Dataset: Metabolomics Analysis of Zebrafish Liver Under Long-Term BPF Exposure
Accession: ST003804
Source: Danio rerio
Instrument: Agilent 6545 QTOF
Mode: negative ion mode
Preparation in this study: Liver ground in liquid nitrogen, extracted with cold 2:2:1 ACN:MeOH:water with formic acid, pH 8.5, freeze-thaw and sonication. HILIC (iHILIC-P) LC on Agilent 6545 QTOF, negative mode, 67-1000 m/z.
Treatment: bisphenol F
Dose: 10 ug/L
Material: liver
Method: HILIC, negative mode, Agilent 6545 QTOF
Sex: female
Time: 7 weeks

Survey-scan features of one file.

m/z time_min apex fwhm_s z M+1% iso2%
957.0 0.34 2.7e2 8 - - -
129.0 0.38 2.9e2 10 - - -
85.0 0.45 3.3e2 7 - - -
246.0 0.47 2.8e2 9 - - -
105.9 0.68 3.1e2 18 - - -
485.1 0.72 3.4e2 13 - - -
210.9 0.82 3.3e2 11 - - -
272.9 0.82 3.2e2 7 - - -
238.1 0.93 3.4e2 14 - - -
966.0 0.93 3.1e2 34 - - -
408.2 0.95 2.9e2 4 - - -
277.2 0.95 2.4e2 7 - - -
499.2 0.97 3.8e2 19 - - -
271.2 0.98 3.8e2 6 - - -
653.4 1.00 2.8e2 6 - - -
778.5 1.03 3.8e2 5 - - -
740.5 1.05 3.4e2 5 - - -
838.5 1.06 3.7e2 11 - - -
742.5 1.06 3.1e2 4 - - -
874.6 1.08 3.6e2 4 - - -
230.2 1.16 3.1e2 4 - - -
85.0 1.18 3.0e2 11 - - -
173.0 1.35 3.4e2 7 - - -
499.2 1.43 2.8e2 15 - - -
562.9 1.48 3.6e2 17 - - -
109.0 1.51 2.7e2 7 - - -
336.9 1.51 2.7e2 10 - - -
272.9 1.55 2.6e2 10 - - -
171.1 1.56 3.7e2 11 - - -
284.3 1.56 3.1e2 8 - - -
75.0 1.61 3.4e2 10 - - -
129.1 1.61 2.5e2 9 - - -
885.5 1.69 3.8e2 9 - - -
426.8 1.69 2.8e2 24 - - -
381.2 1.71 3.2e2 12 - - -
890.5 1.73 3.8e2 13 - - -
895.6 1.73 3.2e2 10 - - -
881.5 1.73 2.7e2 7 - - -
842.5 1.73 2.6e2 5 - - -
804.6 1.74 3.8e2 8 - - -
265.1 1.74 3.6e2 16 - - -
788.5 1.74 2.8e2 8 - - -
150.0 1.78 3.9e2 42 - - -
822.6 1.78 3.8e2 8 - - -
844.6 1.78 3.4e2 9 - - -
117.9 1.79 3.4e2 15 - - -
284.3 1.88 3.5e2 15 - - -
89.0 1.89 3.1e2 10 - - -
171.1 2.04 3.0e2 32 - - -
231.5 2.06 3.0e2 6 - - -
238.1 2.11 2.7e2 16 - - -
85.0 2.21 3.6e2 18 - - -
539.3 2.23 3.8e2 11 - - -
339.2 2.23 3.3e2 9 - - -
485.1 2.26 3.4e2 32 - - -
232.9 2.36 3.7e2 27 - - -
210.9 2.36 3.2e2 23 - - -
339.9 2.57 3.9e2 10 - - -
171.1 2.57 2.7e2 12 - - -
236.0 2.61 3.0e2 16 - - -
284.3 2.69 2.8e2 16 - - -
256.2 2.74 3.2e2 14 - - -
187.0 2.77 3.5e2 17 - - -
395.0 2.82 3.8e2 8 - - -
85.0 2.82 3.0e2 6 - - -
125.9 2.84 3.1e2 26 - - -
71.0 2.86 2.9e2 8 - - -
232.9 2.94 3.2e2 5 - - -
105.9 2.95 3.4e2 18 - - -
239.1 3.00 3.3e2 9 - - -
297.2 3.04 3.8e2 61 - - -
123.9 3.07 3.8e2 92 - - -
173.0 3.07 2.8e2 7 - - -
284.3 3.09 3.0e2 17 - - -
71.0 3.12 2.8e2 9 - - -
243.1 3.17 3.7e2 8 - - -
400.1 3.27 3.3e2 10 - - -
239.1 3.27 2.4e2 13 - - -
256.2 3.29 3.2e2 15 - - -
171.1 3.32 3.4e2 14 - - -
85.0 3.37 3.0e2 23 - - -
71.0 3.39 2.8e2 10 - - -
117.0 3.45 3.1e2 16 - - -
73.0 3.53 3.6e2 24 - - -
154.1 3.55 3.8e2 23 - - -
125.9 3.60 2.9e2 17 - - -
216.1 3.62 3.2e2 20 - - -
232.9 3.63 3.5e2 32 - - -
85.0 3.68 3.5e2 4 - - -
215.1 3.68 3.0e2 19 - - -
256.2 3.68 2.6e2 9 - - -
184.1 3.80 3.8e2 19 - - -
71.0 3.83 3.7e2 19 - - -
338.0 3.87 3.7e2 11 - - -
173.0 3.87 3.5e2 13 - - -
81.0 3.90 3.0e2 23 - - -
256.1 3.90 2.9e2 6 - - -
105.9 3.93 2.6e2 15 - - -
145.0 3.95 2.4e2 10 - - -
125.9 4.02 3.2e2 7 - - -
